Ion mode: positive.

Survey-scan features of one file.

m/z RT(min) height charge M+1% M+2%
1045.793 17.69 2.0e1 - - -
1317.712 17.69 1.7e1 - - -
506.464 17.69 1.7e1 - - -
1356.738 17.69 1.4e1 - - -
1113.767 17.70 2.7e1 - - -
614.567 17.70 2.7e1 - - -
1654.673 17.70 2.1e1 - - -
1007.779 17.70 2.0e1 - - -
871.793 17.70 2.0e1 - - -
264.934 17.70 1.1e1 - - -
870.778 17.71 4.9e1 - - -
1314.737 17.71 4.9e1 1 40 -
1074.743 17.71 4.1e1 - - -
609.453 17.71 4.0e1 - - -
1210.726 17.71 3.4e1 - - -
1353.770 17.71 2.5e1 - - -
597.621 17.71 2.5e1 - - -
780.876 17.71 2.2e1 - - -
1144.753 17.71 2.0e1 - - -
584.623 17.71 1.9e1 - - -
1279.717 17.71 1.3e1 - - -
822.518 17.72 4.4e1 - - -
1081.809 17.72 4.2e1 - - -
658.625 17.72 3.4e1 - - -
692.702 17.72 2.9e1 - - -
940.800 17.72 2.4e1 - - -
1489.742 17.72 2.3e1 - - -
1310.681 17.72 1.9e1 - - -
1280.725 17.72 1.7e1 - - -
590.566 17.72 5.0e1 - - -
616.586 17.72 3.4e1 - - -
413.274 17.72 3.0e1 - - -
907.821 17.72 2.9e1 - - -
909.797 17.72 2.6e1 - - -
598.633 17.72 2.5e1 - - -
1346.685 17.72 2.4e1 - - -
605.578 17.72 2.3e1 - - -
496.486 17.72 2.2e1 - - -
304.974 17.72 2.1e1 - - -
535.494 17.72 1.9e1 - - -
822.966 17.72 1.5e1 - - -
666.825 17.73 4.0e1 - - -
638.656 17.73 3.9e1 - - -
703.862 17.73 3.1e1 - - -
977.788 17.73 3.1e1 - - -
633.617 17.73 3.0e1 - - -
1414.693 17.73 2.6e1 - - -
704.706 17.73 2.6e1 - - -
508.482 17.73 2.3e1 - - -
670.626 17.73 2.1e1 - - -
1256.750 17.73 2.0e1 - - -
603.566 17.73 2.0e1 - - -
786.826 17.73 1.9e1 - - -
1152.785 17.73 1.7e1 - - -
848.867 17.73 1.5e1 - - -
482.469 17.73 1.4e1 - - -
903.762 17.73 1.3e1 - - -
548.512 17.74 4.5e1 - - -
413.263 17.74 3.2e1 - - -
560.513 17.74 3.1e1 - - -
446.891 17.74 2.9e1 - - -
637.655 17.74 2.9e1 - - -
1353.748 17.74 2.3e1 - - -
939.768 17.74 1.8e1 - - -
714.676 17.74 1.7e1 - - -
722.415 17.74 1.5e1 - - -
1218.757 17.74 1.5e1 - - -
1722.684 17.74 1.5e1 - - -
607.597 17.75 3.4e1 - - -
229.145 17.75 3.1e1 - - -
656.601 17.75 2.5e1 - - -
642.609 17.75 2.5e1 - - -
625.641 17.75 2.4e1 - - -
553.547 17.75 2.1e1 - - -
591.555 17.75 2.1e1 - - -
1046.774 17.75 1.4e1 - - -
1279.747 17.75 1.2e1 - - -
646.627 17.76 4.6e1 - - -
676.667 17.76 3.7e1 - - -
607.607 17.76 3.6e1 - - -
690.687 17.76 3.2e1 - - -
614.557 17.76 2.5e1 - - -
675.660 17.76 2.2e1 - - -
639.657 17.76 1.6e1 - - -
498.504 17.76 1.6e1 - - -
588.546 17.77 3.2e1 - - -
522.502 17.77 3.0e1 - - -
526.534 17.77 2.8e1 - - -
577.560 17.77 2.5e1 - - -
631.596 17.77 2.3e1 - - -
628.589 17.77 2.2e1 - - -
1181.736 17.77 2.2e1 - - -
575.527 17.77 1.5e1 - - -
834.720 17.77 1.3e1 - - -
550.530 17.77 4.6e1 - - -
780.891 17.77 1.6e1 - - -
514.876 17.77 1.5e1 - - -
922.532 17.77 1.4e1 - - -
537.919 17.78 5.0e1 - - -
540.553 17.78 4.1e1 - - -
554.563 17.78 4.0e1 - - -
661.646 17.78 2.1e1 - - -
1111.790 17.78 1.8e1 - - -
596.614 17.79 4.9e1 - - -
534.507 17.79 2.8e1 - - -
619.599 17.79 2.6e1 - - -
572.513 17.79 2.3e1 - - -
1222.734 17.79 1.9e1 - - -
590.558 17.80 4.7e1 - - -
700.673 17.81 2.9e1 - - -
101.507 17.82 2.7e1 - - -
101.008 17.82 2.4e1 - - -
661.663 17.82 2.2e1 - - -
121.961 17.83 4.8e1 - - -
416.796 17.83 3.7e1 - - -
488.737 17.83 2.3e1 - - -
138.972 17.83 4.1e1 - - -
225.905 17.83 3.5e1 - - -
475.727 17.83 3.3e1 - - -
465.779 17.84 3.6e1 - - -
434.722 17.84 3.3e1 - - -
127.969 17.84 2.5e1 - - -
445.804 17.84 2.4e1 - - -
108.962 17.84 2.3e1 - - -
117.936 17.84 1.7e1 - - -
446.714 17.85 2.8e1 - - -
195.996 17.85 2.6e1 - - -
163.990 17.85 2.5e1 - - -
487.740 17.86 3.1e1 - - -
571.663 17.86 1.6e1 - - -
546.650 17.87 3.5e1 - - -
677.578 17.87 1.2e1 - - -
427.757 17.88 1.9e1 - - -
343.809 17.88 1.7e1 - - -
556.666 17.88 1.1e1 - - -
458.730 17.88 3.4e1 - - -
342.809 17.88 3.4e1 - - -
133.929 17.88 2.9e1 - - -
312.818 17.88 2.8e1 - - -
214.889 17.88 2.2e1 - - -
356.828 17.88 2.2e1 - - -
252.917 17.88 1.1e1 - - -
381.761 17.88 9.8e0 - - -
174.958 17.89 3.6e1 - - -
139.469 17.89 1.8e1 - - -
514.688 17.89 1.1e1 - - -
477.714 17.89 1.1e1 - - -
575.651 17.89 1.1e1 - - -
199.984 17.90 4.9e1 - - -
479.707 17.90 2.7e1 - - -
187.962 17.90 2.0e1 - - -
184.983 17.91 4.9e1 - - -
163.994 17.91 2.2e1 - - -
301.894 17.92 2.4e1 - - -
152.998 17.92 2.2e1 - - -
408.786 17.93 4.6e1 - - -
246.867 17.93 4.1e1 - - -
304.893 17.93 3.5e1 - - -
138.993 17.93 1.9e1 - - -
117.961 17.93 1.7e1 - - -
156.970 17.94 5.0e1 - - -
143.961 17.94 4.1e1 - - -
263.864 17.94 2.1e1 - - -
109.020 17.94 1.7e1 - - -
127.966 17.94 1.5e1 - - -
287.893 17.94 4.3e1 - - -
110.520 17.94 3.1e1 - - -
131.931 17.94 1.9e1 - - -
572.675 17.95 1.7e1 - - -
108.965 17.95 1.0e1 - - -
144.984 17.96 3.5e1 - - -
153.003 17.96 2.2e1 - - -
472.761 17.96 1.9e1 - - -
172.955 17.96 1.6e1 - - -
129.958 17.96 1.6e1 - - -
225.894 17.96 1.5e1 - - -
111.522 17.96 1.3e1 - - -
380.805 17.97 9.0e0 - - -
310.849 17.98 4.5e1 - - -
127.455 17.98 1.6e1 - - -
136.462 17.98 1.4e1 - - -
170.975 17.98 1.0e1 - - -
148.471 17.98 1.0e1 - - -
449.794 17.98 9.1e0 - - -
210.928 17.99 4.1e1 - - -
455.763 17.99 3.2e1 - - -
236.946 17.99 2.8e1 - - -
652.653 17.99 1.5e1 - - -
176.975 17.99 1.4e1 - - -
112.960 17.99 5.0e1 - - -
338.848 17.99 4.4e1 - - -
455.776 17.99 3.5e1 - - -
145.930 17.99 2.8e1 - - -
249.390 17.99 2.1e1 - - -
148.972 17.99 1.1e1 - - -
131.970 18.00 2.4e1 - - -
185.921 18.00 1.9e1 - - -
174.453 18.00 9.1e0 - - -
386.834 18.01 2.7e1 - - -
309.844 18.01 2.2e1 - - -
300.895 18.01 1.9e1 - - -
165.988 18.01 1.5e1 - - -
412.769 18.01 1.2e1 - - -
275.893 18.02 3.8e1 - - -
350.870 18.02 3.7e1 - - -
155.993 18.02 2.2e1 - - -
301.848 18.02 1.9e1 - - -
383.842 18.02 1.4e1 - - -
500.743 18.03 2.0e1 - - -
199.990 18.03 1.5e1 - - -
137.992 18.03 1.3e1 - - -
609.641 18.03 1.0e1 - - -
144.984 18.04 2.3e1 - - -
426.862 18.04 1.4e1 - - -
502.742 18.04 1.4e1 - - -
201.001 18.04 1.1e1 - - -
398.286 18.04 9.1e0 - - -
223.910 18.05 2.3e1 - - -
385.825 18.05 5.0e1 - - -
338.842 18.05 4.1e1 - - -
133.972 18.05 2.2e1 - - -
117.936 18.05 2.0e1 - - -
125.469 18.05 1.8e1 - - -
186.425 18.05 9.1e0 - - -
441.772 18.05 8.4e0 - - -
332.878 18.06 1.6e1 - - -
134.476 18.06 1.5e1 - - -
131.934 18.06 1.3e1 - - -
323.871 18.06 9.1e0 - - -
293.849 18.07 4.6e1 - - -
145.933 18.07 3.9e1 - - -
503.759 18.07 1.9e1 - - -
310.851 18.08 4.8e1 - - -
110.517 18.08 1.6e1 - - -
185.916 18.08 1.6e1 - - -
406.794 18.08 1.3e1 - - -
166.449 18.08 1.1e1 - - -
415.757 18.09 1.8e1 - - -
451.781 18.09 1.2e1 - - -
532.672 18.09 9.1e0 - - -
337.860 18.09 8.1e0 - - -
165.449 18.10 3.8e1 - - -
263.871 18.10 3.0e1 - - -
683.583 18.10 1.5e1 - - -
125.968 18.10 1.1e1 - - -
361.786 18.10 1.0e1 - - -
194.928 18.10 1.2e1 - - -
129.959 18.10 1.1e1 - - -
125.471 18.11 1.5e1 - - -
607.663 18.11 1.5e1 - - -
140.996 18.11 1.1e1 - - -
275.891 18.12 3.5e1 - - -
126.964 18.12 1.9e1 - - -
241.887 18.13 3.2e1 - - -
336.866 18.13 1.9e1 - - -
453.783 18.13 1.6e1 - - -
332.882 18.13 1.4e1 - - -
160.972 18.13 1.2e1 - - -
155.987 18.15 1.5e1 - - -
288.897 18.15 1.4e1 - - -
156.973 18.15 2.9e1 - - -
185.920 18.15 1.3e1 - - -
451.790 18.15 1.3e1 - - -
223.912 18.16 1.7e1 - - -
144.937 18.18 1.9e1 - - -
141.001 18.18 9.1e0 - - -
338.847 18.20 3.4e1 - - -
363.790 18.20 2.6e1 - - -
509.725 18.20 1.3e1 - - -
340.845 18.20 1.0e1 - - -
235.871 18.20 8.1e0 - - -
234.948 18.21 4.3e1 - - -
259.891 18.21 2.7e1 - - -
156.966 18.21 2.3e1 - - -
149.956 18.21 1.8e1 - - -
244.870 18.21 1.7e1 - - -
112.018 18.21 1.7e1 - - -
140.995 18.21 1.4e1 - - -
131.928 18.21 1.1e1 - - -
285.901 18.21 1.1e1 - - -
398.751 18.21 1.0e1 - - -
332.877 18.21 9.1e0 - - -
126.967 18.22 2.1e1 - - -
140.960 18.24 2.6e1 - - -
311.861 18.24 1.3e1 - - -
338.849 18.26 3.2e1 - - -
210.934 18.26 1.3e1 - - -
263.867 18.26 3.7e1 - - -
118.942 18.26 1.7e1 - - -
143.961 18.27 4.6e1 - - -
310.852 18.27 3.6e1 - - -
291.860 18.28 2.2e1 - - -
140.956 18.29 1.7e1 - - -
185.920 18.29 1.1e1 - - -
338.842 18.31 4.0e1 - - -
126.974 18.31 1.5e1 - - -
275.888 18.32 1.5e1 - - -
234.946 18.32 2.7e1 - - -
259.887 18.32 2.5e1 - - -
415.756 18.32 1.6e1 - - -
117.938 18.35 2.8e1 - - -
100.512 18.36 1.0e1 - - -
218.876 18.36 9.0e0 - - -
140.995 18.37 1.1e1 - - -
363.794 18.37 2.4e1 - - -
241.886 18.37 2.3e1 - - -
117.934 18.38 2.3e1 - - -
146.937 18.38 1.6e1 - - -
117.964 18.38 1.1e1 - - -
260.887 18.38 9.6e0 - - -
126.970 18.39 1.2e1 - - -
242.879 18.39 9.1e0 - - -
414.754 18.41 2.5e1 - - -
144.936 18.41 1.1e1 - - -
410.781 18.41 9.1e0 - - -
143.960 18.42 4.7e1 - - -
125.965 18.43 9.5e0 - - -
159.970 18.43 3.2e1 1 19 -
195.916 18.43 1.1e1 - - -
241.889 18.44 1.8e1 - - -
114.970 18.46 2.9e1 - - -
145.958 18.47 2.3e1 - - -
140.958 18.48 1.4e1 - - -
261.863 18.48 8.9e0 - - -
142.965 18.49 4.0e1 - - -
112.956 18.49 1.1e1 - - -
156.967 18.49 1.0e1 - - -
165.449 18.49 9.1e0 - - -
193.926 18.51 3.7e1 - - -
114.966 18.51 3.1e1 - - -
100.934 18.52 1.4e1 - - -
145.932 18.54 3.3e1 - - -
146.942 18.54 2.4e1 - - -
156.971 18.54 1.2e1 - - -
408.798 18.55 1.9e1 - - -
363.795 18.55 1.4e1 - - -
186.959 18.57 4.2e1 - - -
107.954 18.57 1.9e1 - - -
111.969 18.59 1.9e1 - - -
139.022 18.59 1.1e1 - - -
338.849 18.61 1.7e1 - - -
263.869 18.64 2.6e1 - - -
142.963 18.65 4.2e1 - - -
117.937 18.65 3.7e1 - - -
112.958 18.65 1.3e1 - - -
143.963 18.67 4.7e1 - - -
186.956 18.67 4.0e1 - - -
135.947 18.68 3.2e1 - - -
241.884 18.70 1.6e1 - - -
139.966 18.70 3.1e1 - - -
159.967 18.70 1.9e1 - - -
258.888 18.71 4.2e1 - - -
193.922 18.71 2.4e1 - - -
338.839 18.71 1.3e1 - - -
235.871 18.72 1.5e1 - - -
146.942 18.74 2.4e1 - - -
182.979 18.75 2.2e1 - - -
184.988 18.76 8.1e0 - - -
139.021 18.79 1.0e1 - - -
310.855 18.80 1.3e1 - - -
258.886 18.81 2.8e1 - - -
142.962 18.81 2.8e1 - - -
145.933 18.81 4.5e1 - - -
139.023 18.84 1.1e1 - - -
140.958 18.85 9.1e0 - - -
114.966 18.87 1.8e1 - - -
145.935 18.87 4.2e1 - - -
186.960 18.87 2.7e1 - - -
408.794 18.87 1.4e1 - - -
142.964 18.88 3.1e1 - - -
126.967 18.89 1.1e1 - - -
453.787 18.92 8.1e0 - - -
135.946 18.95 4.6e1 - - -
182.983 18.95 1.2e1 - - -
111.027 18.95 1.1e1 - - -
193.918 18.97 1.5e1 - - -
262.858 18.98 1.3e1 - - -
195.920 18.98 9.1e0 - - -
115.972 18.98 8.2e0 - - -
159.966 19.01 1.9e1 - - -
338.845 19.01 1.2e1 - - -
217.861 19.01 8.1e0 - - -
114.974 19.02 1.2e1 - - -
303.888 19.02 1.1e1 - - -
139.020 19.02 9.1e0 - - -
139.964 19.03 2.1e1 - - -
246.862 19.03 1.4e1 - - -
263.866 19.06 1.5e1 - - -
408.791 19.06 1.3e1 - - -
241.889 19.07 1.4e1 - - -
262.854 19.07 1.2e1 - - -
163.940 19.09 2.4e1 - - -
114.966 19.09 1.5e1 - - -
111.027 19.09 1.4e1 - - -
145.933 19.10 4.7e1 - - -
130.967 19.10 3.5e1 - - -
142.959 19.10 1.8e1 - - -
146.942 19.13 2.4e1 - - -
246.865 19.14 1.2e1 - - -
186.956 19.14 2.8e1 - - -
